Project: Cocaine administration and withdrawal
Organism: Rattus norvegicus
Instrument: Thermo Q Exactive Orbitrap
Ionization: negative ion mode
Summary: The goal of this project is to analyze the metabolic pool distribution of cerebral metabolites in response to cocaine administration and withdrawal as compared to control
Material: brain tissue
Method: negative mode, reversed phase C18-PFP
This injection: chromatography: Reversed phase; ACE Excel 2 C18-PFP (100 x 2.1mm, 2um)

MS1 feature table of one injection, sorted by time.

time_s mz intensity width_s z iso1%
109 609.3 2.2e4 3 1 22
109 657.0 1.1e4 2 1 34
109 971.3 8.9e3 3 1 83
109 522.2 7.0e3 2 - -
111 153.1 2.9e4 2 - -
111 466.7 1.4e4 2 - -
111 489.1 1.0e4 2 - -
111 187.2 7.7e3 2 - -
111 443.3 7.7e3 2 - -
112 341.1 7.6e3 2 - -
112 270.0 1.7e4 2 - -
112 304.1 1.1e4 2 - -
112 368.2 7.0e3 2 - -
112 374.1 1.1e4 4 - -
113 192.0 7.2e3 3 - -
113 959.1 7.0e3 4 1 47
113 530.3 1.1e4 3 1 50
114 499.2 2.6e4 2 1 37
114 488.1 2.2e4 2 1 27
114 356.1 1.8e4 2 1 34
114 241.0 1.6e4 2 - -
114 125.0 1.0e4 3 - -
114 283.2 7.9e3 2 - -
114 337.1 1.1e4 4 - -
115 331.1 3.2e4 2 - -
115 332.2 2.0e4 2 - -
115 526.3 1.7e4 2 1 40
115 253.1 1.3e4 3 1 21
115 551.1 9.1e3 3 - -
115 333.2 8.2e3 2 1 25
115 315.2 1.6e4 2 1 32
115 596.3 1.4e4 2 1 38
115 231.2 1.0e4 2 - -
115 523.2 8.2e3 1 - -
115 746.3 7.3e3 5 - -
115 309.2 6.7e3 7 - -
116 215.1 3.9e4 2 - -
116 249.1 2.7e4 2 1 21
116 218.0 2.2e4 2 - -
116 715.3 2.1e4 2 1 33
116 540.4 2.0e4 2 - -
116 240.2 2.0e4 2 - -
116 345.1 1.4e4 2 - -
116 385.2 1.3e4 3 - -
116 541.4 1.3e4 2 1 50
116 858.2 1.1e4 3 1 82
116 716.6 1.0e4 4 - -
116 379.2 9.9e3 2 - -
116 154.1 8.9e3 2 - -
116 344.3 8.8e3 3 - -
116 386.3 8.2e3 3 - -
116 561.2 8.0e3 2 - -
116 560.3 7.6e3 2 - -
116 358.2 7.3e3 5 - -
116 506.3 7.1e3 2 1 50
116 745.3 7.0e3 1 - -
116 295.2 6.7e3 2 - -
116 359.3 6.6e3 4 - -
116 187.1 1.7e4 2 - -
116 298.2 1.1e4 2 - -
116 314.2 9.5e3 2 - -
116 463.2 7.3e3 3 1 32
116 362.1 6.8e3 2 - -
117 375.2 1.7e4 2 1 33
117 563.2 7.5e3 2 - -
117 300.2 7.4e3 3 - -
117 259.1 7.0e3 3 - -
117 572.2 6.9e3 2 - -
117 293.2 3.5e4 2 1 14
117 308.2 2.3e4 6 - -
117 322.2 1.4e4 2 - -
117 326.2 7.7e3 3 - -
117 535.3 7.4e3 2 - -
117 524.3 7.1e3 3 - -
118 516.2 2.1e4 1 1 45
118 194.2 1.1e4 2 - -
118 147.1 9.8e3 2 - -
118 323.2 8.6e3 2 - -
118 355.1 8.2e3 2 - -
118 406.3 7.8e3 3 - -
118 329.1 7.7e3 1 - -
118 417.2 7.6e3 3 - -
118 459.2 1.7e4 2 - -
118 675.3 1.1e4 2 1 58
118 387.0 3.5e4 2 1 21
118 574.2 9.3e3 2 1 59
118 402.2 8.5e3 2 - -
118 846.2 7.8e3 3 - -
118 279.1 7.6e3 3 - -
118 576.1 7.5e3 2 - -
118 605.1 7.1e3 3 - -
119 445.1 2.7e4 2 1 29
119 801.3 9.9e3 3 1 74
119 980.7 9.7e3 3 - -
119 489.1 3.2e4 2 - -
119 361.1 2.2e4 2 1 22
119 268.2 9.0e3 3 - -
119 409.2 7.8e3 3 1 45
120 266.0 2.2e4 2 - -
120 134.0 1.4e4 2 - -
120 842.3 7.3e3 5 - -
120 300.2 1.2e4 2 - -
120 283.1 8.9e3 5 - -
120 301.2 7.9e3 2 - -
121 194.1 4.0e4 2 1 12
121 477.3 1.5e4 2 1 29
121 267.1 7.5e3 4 - -
122 592.2 1.6e4 3 1 42
122 319.1 8.5e3 4 - -
122 961.9 8.1e3 2 - -
122 475.1 2.2e4 3 1 30
122 637.2 9.6e3 2 - -
122 497.2 6.6e3 3 - -
123 590.2 1.1e4 2 - -
123 416.2 3.6e4 2 1 22
123 311.1 2.6e4 1 1 28
123 178.1 9.0e3 2 - -
123 772.1 6.8e3 3 - -
123 175.0 3.9e4 2 - -
123 174.1 2.7e4 2 - -
123 406.2 1.6e4 1 1 19
123 287.2 8.2e3 2 - -
123 375.2 7.6e3 3 - -
124 411.2 2.3e4 2 1 23
124 622.1 6.6e3 2 1 40
124 754.1 3.6e4 1 1 34
124 257.4 2.9e4 3 - -
124 930.1 9.9e3 2 1 54
125 540.2 2.2e4 2 1 40
125 776.3 1.7e4 2 - -
125 616.2 1.2e4 2 1 26
125 680.3 3.9e4 2 1 39
125 182.0 2.5e4 2 - -
125 261.1 1.0e4 2 1 24
125 138.1 9.3e3 2 - -
126 328.0 2.0e4 3 - -
126 549.2 1.8e4 2 1 36
126 502.1 1.6e4 2 - -
126 315.2 8.2e3 2 1 26
126 129.0 6.9e3 3 - -
126 395.2 1.6e4 2 1 30
126 434.2 1.2e4 2 - -
126 295.1 9.5e3 2 - -
127 314.1 7.8e3 2 - -
127 220.2 7.1e3 2 - -
127 181.1 1.1e4 2 - -
127 164.1 7.7e3 3 - -
127 539.1 6.7e3 2 - -
128 260.1 4.0e4 2 - -
128 551.2 3.2e4 2 1 25
128 653.0 2.5e4 2 1 41
128 236.1 1.7e4 2 - -
128 537.1 1.4e4 2 1 41
128 864.1 1.4e4 2 - -
128 865.0 1.4e4 2 - -
128 399.1 1.1e4 3 - -
128 348.0 9.5e3 4 - -
128 690.1 9.3e3 3 - -
128 689.2 8.2e3 3 - -
128 677.2 6.7e3 3 1 65
128 675.2 1.4e4 3 1 54
128 212.1 1.3e4 2 - -
128 720.1 9.0e3 2 - -
128 544.8 2.8e4 1 - -
128 576.2 2.1e4 2 1 22
128 845.1 1.3e4 2 - -
128 707.1 9.3e3 2 - -
129 735.2 2.3e4 2 1 43
129 766.0 1.2e4 2 - -
129 743.3 1.1e4 3 - -
129 378.2 1.1e4 3 - -
129 617.0 9.6e3 2 - -
129 481.3 8.2e3 3 - -
129 388.2 7.1e3 5 - -
129 743.9 3.5e4 2 1 33
129 598.0 2.2e4 3 - -
129 772.8 2.1e4 1 1 71
129 875.9 2.0e4 3 1 40
129 699.0 9.8e3 3 - -
129 737.2 9.4e3 3 - -
129 738.4 7.1e3 5 - -
130 796.0 3.2e4 2 1 51
130 751.9 3.0e4 2 1 51
130 387.1 1.5e4 3 - -
130 587.1 1.4e4 3 - -
130 671.9 1.2e4 2 1 68
130 153.1 1.2e4 2 - -
130 921.4 1.1e4 1 - -
130 315.2 1.1e4 3 - -
130 761.0 8.9e3 4 1 56
130 398.2 8.2e3 2 - -
130 811.0 7.8e3 3 - -
130 270.2 7.5e3 2 - -
130 884.1 7.4e3 4 - -
130 751.2 6.9e3 4 - -
130 812.0 6.9e3 7 - -
130 947.0 6.8e3 6 1 37
130 608.2 4.1e4 2 1 53
130 727.1 3.3e4 2 1 63
130 253.1 2.6e4 2 1 30
